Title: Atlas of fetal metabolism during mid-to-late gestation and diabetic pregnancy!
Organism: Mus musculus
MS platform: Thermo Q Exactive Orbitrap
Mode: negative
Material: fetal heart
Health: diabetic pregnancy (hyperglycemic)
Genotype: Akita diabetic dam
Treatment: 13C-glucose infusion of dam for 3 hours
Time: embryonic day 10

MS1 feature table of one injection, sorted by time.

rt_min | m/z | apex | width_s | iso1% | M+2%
16.86 | 458.7573 | 3.7e4 | 15 | - | -
16.86 | 292.8283 | 3.5e4 | 18 | - | -
16.86 | 520.7299 | 3.3e4 | 18 | - | -
16.86 | 506.7530 | 2.9e4 | 18 | - | -
16.86 | 482.7360 | 2.8e4 | 15 | - | -
16.86 | 364.8488 | 2.8e4 | 29 | - | -
16.86 | 504.7842 | 2.3e4 | 18 | - | -
16.86 | 550.7459 | 2.0e4 | 14 | - | -
16.86 | 470.8130 | 1.8e4 | 32 | - | -
16.86 | 285.8545 | 1.8e4 | 18 | - | -
16.86 | 382.8440 | 1.7e4 | 18 | - | -
16.86 | 254.8721 | 1.7e4 | 18 | - | -
16.92 | 298.8772 | 3.1e4 | 25 | - | -
16.92 | 232.9050 | 2.3e4 | 22 | - | -
16.92 | 117.9538 | 1.7e4 | 25 | - | -
16.98 | 182.9917 | 9.5e4 | 67 | - | -
16.98 | 182.9387 | 6.8e4 | 32 | - | -
16.98 | 156.9076 | 6.6e4 | 51 | - | -
16.98 | 254.8631 | 2.8e4 | 25 | - | -
16.98 | 160.9093 | 2.4e4 | 40 | - | -
16.98 | 266.0111 | 2.2e4 | 44 | - | -
16.98 | 324.8566 | 1.9e4 | 25 | - | -
16.98 | 404.8413 | 1.7e4 | 36 | - | -
16.98 | 134.9246 | 1.6e4 | 33 | - | -
16.98 | 482.7633 | 1.6e4 | 22 | - | -
16.98 | 150.9588 | 1.4e4 | 29 | - | -
16.98 | 582.7356 | 1.4e4 | 15 | - | -
16.98 | 235.1215 | 1.3e4 | 76 | - | -
17.04 | 172.9166 | 7.5e4 | 58 | - | -
17.04 | 210.9260 | 3.6e4 | 44 | - | -
17.04 | 360.8271 | 3.4e4 | 33 | - | -
17.04 | 426.7962 | 2.6e4 | 29 | - | -
17.04 | 278.8777 | 2.5e4 | 22 | - | -
17.04 | 348.8751 | 2.0e4 | 51 | - | -
17.04 | 256.8644 | 2.0e4 | 22 | - | -
17.04 | 308.8827 | 1.9e4 | 54 | - | -
17.04 | 158.9081 | 1.9e4 | 47 | - | -
17.04 | 466.7903 | 1.8e4 | 25 | - | -
17.04 | 296.8568 | 1.7e4 | 25 | - | -
17.04 | 376.8011 | 1.6e4 | 18 | - | -
17.04 | 480.7840 | 1.4e4 | 18 | - | -
17.04 | 306.9223 | 1.3e4 | 22 | - | -
17.10 | 156.9389 | 3.5e4 | 51 | - | -
17.10 | 410.8234 | 3.1e4 | 47 | - | -
17.10 | 174.9176 | 2.9e4 | 51 | - | -
17.10 | 320.8347 | 2.5e4 | 29 | - | -
17.10 | 322.8716 | 2.3e4 | 58 | - | -
17.10 | 450.8165 | 2.1e4 | 54 | - | -
17.10 | 402.8213 | 1.3e4 | 15 | - | -
17.10 | 448.8365 | 1.2e4 | 40 | - | -
17.16 | 262.9036 | 4.5e4 | 33 | - | -
17.16 | 270.8933 | 3.3e4 | 328 | - | -
17.16 | 280.8828 | 2.4e4 | 40 | - | -
17.16 | 250.9192 | 1.8e4 | 77 | - | -
17.22 | 238.8889 | 7.1e4 | 62 | - | -
17.22 | 344.8528 | 4.1e4 | 51 | - | -
17.22 | 240.8902 | 3.1e4 | 47 | - | -
17.22 | 392.8353 | 2.0e4 | 69 | - | -
17.22 | 103.9979 | 1.9e4 | 293 | - | -
17.22 | 442.8308 | 1.7e4 | 80 | - | -
17.22 | 464.8101 | 1.4e4 | 40 | - | -
17.22 | 146.9652 | 1.4e4 | 84 | - | -
17.22 | 434.8421 | 1.4e4 | 76 | - | -
17.22 | 352.8420 | 1.3e4 | 166 | - | -
17.22 | 393.9571 | 1.2e4 | 40 | - | -
17.29 | 182.9982 | 3.9e4 | 58 | - | -
17.29 | 304.8610 | 2.7e4 | 76 | - | -
17.29 | 327.9855 | 1.8e4 | 51 | - | -
17.29 | 292.9089 | 1.6e4 | 69 | - | -
17.29 | 382.8640 | 1.5e4 | 44 | - | -
17.41 | 325.1847 | 3.4e4 | 258 | - | -
17.41 | 394.8494 | 2.4e4 | 87 | - | -
17.41 | 300.9171 | 2.2e4 | 240 | - | -
17.41 | 370.8533 | 2.1e4 | 181 | - | -
17.41 | 185.0270 | 2.1e4 | 94 | - | -
17.41 | 316.8931 | 1.9e4 | 303 | - | -
17.41 | 183.0013 | 1.4e4 | 22 | - | -
17.41 | 286.9228 | 1.3e4 | 102 | - | -
17.47 | 328.8791 | 5.5e4 | 170 | - | -
17.47 | 260.9238 | 2.5e4 | 264 | - | -
17.47 | 420.8504 | 1.8e4 | 166 | - | -
17.47 | 227.9158 | 1.5e4 | 187 | - | -
17.47 | 368.8688 | 1.3e4 | 91 | - | -
17.47 | 235.9047 | 1.3e4 | 225 | - | -
17.53 | 116.9276 | 2.1e5 | 15 | - | -
17.53 | 194.9055 | 1.1e5 | 25 | - | -
17.53 | 200.9571 | 8.9e4 | 334 | - | -
17.53 | 117.9277 | 1.9e4 | 33 | - | -
17.53 | 195.9054 | 1.4e4 | 44 | - | -
17.59 | 312.9153 | 3.3e4 | 58 | - | -
17.59 | 312.9023 | 3.2e4 | 177 | - | -
17.59 | 352.8949 | 2.3e4 | 296 | - | -
17.59 | 377.9833 | 2.2e4 | 127 | - | -
17.59 | 178.9028 | 1.5e4 | 66 | - | -
17.65 | 234.9449 | 4.5e4 | 334 | - | -
17.65 | 264.9087 | 2.4e4 | 91 | - | -
17.71 | 154.9465 | 3.2e4 | 65 | - | -
17.71 | 342.8734 | 2.4e4 | 134 | - | -
17.71 | 248.9277 | 1.6e4 | 295 | - | -
17.77 | 224.9155 | 4.5e4 | 152 | - | -
